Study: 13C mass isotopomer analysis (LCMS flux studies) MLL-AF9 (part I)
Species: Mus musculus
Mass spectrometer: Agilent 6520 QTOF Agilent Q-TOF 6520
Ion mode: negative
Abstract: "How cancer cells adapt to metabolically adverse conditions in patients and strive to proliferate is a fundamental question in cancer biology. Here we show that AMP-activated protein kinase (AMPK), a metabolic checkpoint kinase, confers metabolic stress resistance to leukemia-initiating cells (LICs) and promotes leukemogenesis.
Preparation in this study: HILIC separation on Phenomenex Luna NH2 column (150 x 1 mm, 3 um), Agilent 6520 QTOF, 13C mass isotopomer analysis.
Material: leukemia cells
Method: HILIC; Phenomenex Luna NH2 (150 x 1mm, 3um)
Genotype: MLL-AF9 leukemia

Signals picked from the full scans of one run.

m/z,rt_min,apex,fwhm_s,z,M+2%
422.107,20.17,1.3e3,39,-,-
261.058,20.17,1.2e3,11,-,-
358.156,20.26,1.2e3,32,-,-
141.016,20.27,1.8e3,73,-,-
389.121,20.27,1.5e3,61,-,-
434.891,20.29,1.5e3,46,-,-
214.912,20.31,1.7e3,6,-,-
261.055,20.32,1.4e3,49,-,-
531.282,20.36,1.4e3,51,1,-
329.094,20.37,1.5e3,14,-,-
325.033,20.37,1.5e3,10,-,-
195.810,20.39,1.9e3,138,-,-
423.094,20.39,1.5e3,80,-,-
233.925,20.41,1.3e3,28,-,-
330.080,20.42,1.3e3,50,-,-
636.244,20.46,2.4e3,415,-,-
488.271,20.46,1.3e3,17,-,-
119.034,20.47,2.9e3,230,-,-
210.932,20.51,2.8e3,64,-,-
173.957,20.52,2.1e3,48,-,-
214.911,20.54,1.9e3,24,-,-
307.076,20.54,1.6e3,9,-,-
338.896,20.56,1.3e3,71,-,-
672.220,20.57,1.8e3,192,-,-
276.931,20.59,5.3e3,108,-,-
119.033,20.61,2.1e3,13,-,-
997.015,20.62,1.3e3,10,-,-
307.079,20.67,1.7e3,94,-,-
486.671,20.67,1.3e3,14,-,-
486.247,20.69,1.3e3,30,-,-
347.089,20.71,1.5e3,57,-,-
160.839,20.76,2.6e3,7,-,-
329.092,20.76,1.5e3,130,-,-
255.234,20.82,2.1e3,8,1,-
271.155,20.82,1.4e3,56,-,-
444.234,20.84,1.3e3,10,-,-
198.953,20.89,2.4e3,93,-,-
331.101,20.89,2.0e3,45,-,-
311.910,20.92,2.7e3,85,-,-
617.238,20.92,1.9e3,143,-,-
234.925,20.92,1.5e3,7,-,-
423.094,20.92,1.3e3,43,-,-
333.912,20.92,1.2e3,8,-,-
255.232,20.94,2.1e3,24,-,-
318.887,20.99,1.3e3,66,-,-
286.909,21.01,1.4e3,25,-,-
325.029,21.11,1.7e3,52,-,-
286.911,21.11,1.6e3,24,-,-
558.062,21.11,1.3e3,53,-,-
338.896,21.16,1.3e3,16,-,-
347.089,21.19,1.2e3,54,-,-
261.057,21.29,1.5e3,8,-,-
148.863,21.31,2.0e3,217,-,-
486.246,21.31,1.4e3,28,-,-
515.279,21.32,1.4e3,8,-,-
234.923,21.34,1.8e3,103,-,-
174.953,21.36,2.3e3,32,-,-
388.130,21.37,1.3e3,77,-,-
331.099,21.39,1.5e3,16,-,-
338.891,21.39,1.4e3,9,-,-
173.956,21.42,2.0e3,64,-,-
283.263,21.42,1.8e3,234,-,-
195.031,21.42,1.5e3,14,-,-
436.889,21.49,1.2e3,109,-,-
233.924,21.51,1.8e3,58,-,-
441.870,21.51,1.3e3,60,-,-
396.864,21.52,1.3e3,73,-,-
515.278,21.52,1.3e3,8,-,-
501.264,21.56,1.3e3,41,-,-
472.247,21.57,1.2e3,35,-,-
198.953,21.59,2.4e3,22,-,-
329.094,21.59,1.5e3,10,-,-
635.250,21.61,1.7e3,27,-,-
335.901,21.64,1.9e3,79,-,-
192.957,21.67,1.4e3,165,-,-
331.096,21.71,1.3e3,16,-,-
198.953,21.76,3.1e3,116,-,-
362.894,21.79,1.7e3,207,1,-
157.123,21.81,2.0e3,48,-,-
255.232,21.84,2.4e3,70,-,-
331.098,21.87,1.3e3,4,-,-
515.279,21.89,1.3e3,67,-,-
249.037,21.91,2.1e3,86,-,-
277.931,22.02,1.6e3,92,-,-
489.272,22.04,1.5e3,53,-,-
207.068,22.12,2.1e3,139,-,-
380.904,22.14,5.9e3,287,-,-
382.903,22.14,1.3e3,68,-,-
263.002,22.14,1.2e3,20,-,-
283.266,22.16,1.3e3,12,-,-
318.887,22.19,1.9e3,56,-,-
199.804,22.21,1.3e3,150,-,-
635.248,22.22,1.6e3,130,-,-
379.908,22.24,3.2e3,198,-,-
362.892,22.27,1.5e3,11,-,-
275.934,22.32,2.2e3,321,-,-
286.911,22.42,2.2e3,60,-,-
233.926,22.42,2.0e3,10,-,-
157.122,22.46,1.8e3,126,-,-
311.911,22.52,3.5e3,314,-,-
